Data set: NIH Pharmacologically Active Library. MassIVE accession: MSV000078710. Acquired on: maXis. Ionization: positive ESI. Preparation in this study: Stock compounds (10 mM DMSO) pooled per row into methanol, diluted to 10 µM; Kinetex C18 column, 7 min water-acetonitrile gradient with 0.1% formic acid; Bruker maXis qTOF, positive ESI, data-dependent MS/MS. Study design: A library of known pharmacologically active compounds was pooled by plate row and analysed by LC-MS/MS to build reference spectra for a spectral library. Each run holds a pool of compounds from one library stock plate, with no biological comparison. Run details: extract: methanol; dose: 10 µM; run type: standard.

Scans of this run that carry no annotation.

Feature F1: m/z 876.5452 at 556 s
83.9876 212
139.0674 280
168.0441 246
187.9381 232
194.0553 212
211.1196 193
213.1365 217
214.0963 999
216.7613 246
217.1030 212
273.0375 193
281.8190 270
545.9113 212
626.5875 265
640.6704 193
686.4250 217
805.2574 208
836.3436 193

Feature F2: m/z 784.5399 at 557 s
106.0665 179
117.0879 137
118.0893 158
122.0959 999
123.0939 489
124.0869 299
293.1266 130
493.9148 165
552.3101 141
552.4036 155
608.3780 134
634.3936 134
685.4584 292
686.4255 155
719.5112 148
723.6868 165
747.0508 176
747.4025 229

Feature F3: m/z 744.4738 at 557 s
233.0529 171
237.8630 184
246.1357 197
284.9449 189
299.0651 189
327.9225 197
402.9280 189
403.8154 227
481.8038 180
576.8386 176
615.6747 180
662.1420 171
666.9341 189
685.4199 999
687.4333 184
714.4749 261
725.4709 206
741.4962 201

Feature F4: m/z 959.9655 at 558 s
260.0119 324
279.1422 570
297.2382 473
298.2422 394
300.2067 350
377.8882 359
435.7015 500
474.8216 500
596.2586 403
612.6705 412
649.7802 368
685.4260 999
709.9332 403
724.0345 359
767.7827 447
775.6116 412
788.6868 605
842.9866 412

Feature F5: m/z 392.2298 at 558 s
96.9820 184
106.0766 180
146.9857 163
147.1175 999
148.1206 275
150.0248 170
161.1403 214
170.1456 170
175.2141 160
204.9420 166
230.9701 224
236.9950 190
262.0797 190
262.9019 190
269.0438 177
299.9468 200
305.0463 598
311.0716 262

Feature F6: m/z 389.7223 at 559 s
60.9427 321
147.1175 999
161.1349 615
162.8879 321
196.9215 391
202.1648 412
213.9194 328
232.9313 356
248.9727 307
251.0100 587
258.0835 335
269.0246 594
287.0373 740
296.3555 307
305.0400 349
329.0957 377
363.1924 314
367.8270 356

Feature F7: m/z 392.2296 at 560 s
96.9311 250
102.9250 232
132.0967 228
147.1163 999
148.1205 381
194.9573 267
214.9229 232
232.9282 237
239.1815 237
251.0168 276
256.7614 241
268.1688 241
269.0253 355
287.0349 337
293.0593 333
305.0474 894
323.0520 241
326.0975 372

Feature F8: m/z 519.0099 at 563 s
110.9737 765
118.8561 890
162.9743 812
216.9546 687
240.9176 671
290.9665 734
320.9353 827
356.4419 999
369.3133 734
386.9841 671
399.2605 718
405.0038 859
433.9471 921
434.9415 671
451.4876 687
459.9000 687
483.9684 687
485.6775 749

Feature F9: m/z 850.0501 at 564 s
187.0331 206
192.9145 156
205.1271 149
232.9312 163
359.9413 136
402.7199 139
592.8903 199
654.7054 143
675.9778 136
686.4207 153
696.9944 189
700.3772 166
719.9964 143
753.6033 163
753.6852 163
808.0010 999
809.0095 173
813.4719 136

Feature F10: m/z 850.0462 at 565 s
215.9620 177
250.9331 173
256.1591 196
277.8369 177
431.9549 173
588.2134 161
613.1288 207
628.2173 188
636.6813 219
654.5479 181
660.3043 250
663.6379 219
675.9648 200
736.7233 200
776.8815 234
788.2844 188
808.0024 999
808.9922 350

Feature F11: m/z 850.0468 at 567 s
126.8744 264
179.8149 250
249.8969 208
267.9017 236
306.1696 273
388.9954 199
480.0446 204
519.4537 287
546.9996 208
563.9633 199
589.0247 291
640.3224 217
690.6826 250
698.3774 231
712.2791 240
734.8715 227
751.5725 199
808.0003 999

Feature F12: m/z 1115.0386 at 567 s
55.0721 176
134.0391 176
135.9747 197
176.0194 209
193.1220 164
194.0362 999
195.0376 254
195.1047 160
196.0317 639
197.0360 172
479.1554 197
678.0305 213
825.7286 164
872.7103 176
889.1740 221
922.0201 336
997.3248 172
1018.4670 172

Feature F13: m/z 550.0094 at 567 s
115.9596 999
117.9660 259
132.9836 241
133.9691 521
147.8291 311
162.0153 215
166.9453 307
227.9304 241
229.9156 202
236.9582 219
247.9252 215
254.9754 206
257.9505 223
331.9823 219
350.9770 259
434.2445 228
434.9541 206
469.4633 267

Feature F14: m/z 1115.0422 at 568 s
105.9700 78
119.1492 82
147.9597 74
152.9865 98
154.8483 88
178.0291 98
181.1678 88
192.0179 76
194.0341 999
195.0413 103
195.0629 92
196.0336 460
204.0397 74
447.7990 76
507.1614 109
757.5370 80
922.0127 72
958.6304 86

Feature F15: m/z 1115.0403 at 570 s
64.0198 125
107.9647 133
148.9760 116
170.9826 127
174.0086 127
176.0300 102
192.0890 125
194.0354 999
195.0370 340
195.0992 156
196.0340 487
197.1087 130
333.9363 113
610.1952 102
726.7794 156
767.4796 116
785.1305 139
902.0040 116

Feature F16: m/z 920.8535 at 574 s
247.9294 155
259.9298 106
321.9232 214
339.9349 180
341.9380 165
433.9396 155
453.9502 161
454.9167 114
545.9506 144
563.9695 109
565.9616 432
566.9600 205
657.9753 166
677.9755 972
678.9711 167
789.9904 999
790.9915 316
807.9993 104

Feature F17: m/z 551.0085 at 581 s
115.9602 999
133.9677 329
241.8700 305
246.9324 275
248.9726 335
268.1199 269
285.0085 281
293.9174 347
299.0270 293
332.7405 287
341.2278 269
386.4752 371
389.9379 269
392.4218 299
395.4755 311
433.9333 299
446.8559 263
507.8563 341

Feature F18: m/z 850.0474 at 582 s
161.0397 216
245.1717 288
245.9517 198
254.9659 203
263.1537 211
299.9237 252
314.8249 225
338.9466 257
388.9601 211
430.9204 198
543.9680 203
564.9993 220
574.3409 194
753.3741 270
807.9948 999
808.9763 306
808.9908 274
809.0168 230

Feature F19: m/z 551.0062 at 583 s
113.9667 424
115.9601 999
117.9619 367
142.9953 316
166.9408 338
208.1283 345
212.9395 359
244.9349 367
246.9168 388
252.0062 323
286.9096 302
366.7055 381
391.8347 302
396.8622 302
397.7865 323
432.6782 352
453.9481 525
471.0645 323

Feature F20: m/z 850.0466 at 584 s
219.0117 183
241.9507 165
254.9787 212
279.9243 146
313.2132 179
328.9685 132
339.9388 165
398.7201 135
400.7177 139
408.0862 179
424.9219 132
507.9420 179
563.9737 157
583.9800 187
675.9745 150
745.2729 132
807.9942 999
808.9702 230

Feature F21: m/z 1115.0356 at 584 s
119.9305 173
120.8849 210
144.0638 168
184.9974 187
194.0341 999
194.0858 252
196.0363 840
197.0358 182
198.1163 247
254.9533 168
597.9416 219
746.2241 247
922.0159 154
930.4937 196
957.8670 252
1000.7159 191
1097.8419 163
1113.1483 173

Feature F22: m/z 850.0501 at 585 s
299.9295 129
308.9619 178
328.9756 148
391.9372 132
415.2984 194
431.9419 169
431.9700 126
511.8202 126
523.9360 175
543.9553 163
544.9951 160
563.7203 145
583.9684 135
596.3606 135
677.0096 145
798.4368 172
807.9954 999
809.0113 329

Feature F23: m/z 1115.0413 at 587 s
73.9757 108
76.8865 110
133.0156 113
160.0930 95
163.0911 125
165.0439 113
176.0323 108
192.0079 125
193.8916 133
194.0349 999
195.0354 110
195.0768 113
196.0312 200
197.0806 97
206.0231 92
406.3988 92
409.0271 105
943.6161 87

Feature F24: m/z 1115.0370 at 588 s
149.0172 159
169.0285 105
176.0291 141
178.0231 114
188.0171 138
194.0372 999
195.1408 120
196.0338 577
197.0360 165
503.9617 108
512.2886 168
709.6414 108
790.0007 108
797.9418 120
825.9286 117
922.0005 108
951.5383 111
971.1188 132

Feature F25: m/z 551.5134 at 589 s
113.9624 251
114.9632 251
115.9588 999
116.9715 239
117.9609 586
133.9709 277
182.9726 271
243.9453 271
300.2536 271
324.8372 245
359.0281 354
380.0075 335
380.8615 258
398.8113 309
423.4419 303
437.1651 290
487.6797 297
494.5826 258

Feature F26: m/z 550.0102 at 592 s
64.0580 192
114.9654 184
115.9600 999
117.9576 209
184.9540 180
191.0201 171
217.9907 171
258.9571 171
295.2087 213
321.9321 222
339.9460 251
377.9927 213
391.9608 217
395.4818 226
433.4859 167
488.9685 192
527.9162 222
540.5992 180

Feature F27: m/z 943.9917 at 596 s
161.1348 203
416.2479 176
561.2985 171
565.9480 192
583.0306 208
590.0585 155
626.8458 166
647.7318 198
671.3765 182
677.9731 155
772.4272 305
803.9009 171
806.9794 192
845.9016 176
888.7878 144
903.3068 139
926.5748 171
943.9802 999

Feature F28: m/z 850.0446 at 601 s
172.9924 158
175.9895 136
295.2053 129
324.8014 145
433.2497 126
451.9657 165
468.4030 145
513.2621 149
543.9626 223
574.0167 158
675.9869 246
676.9736 142
680.6035 158
694.9574 162
794.3534 152
807.9996 999
809.0130 194
823.3282 139
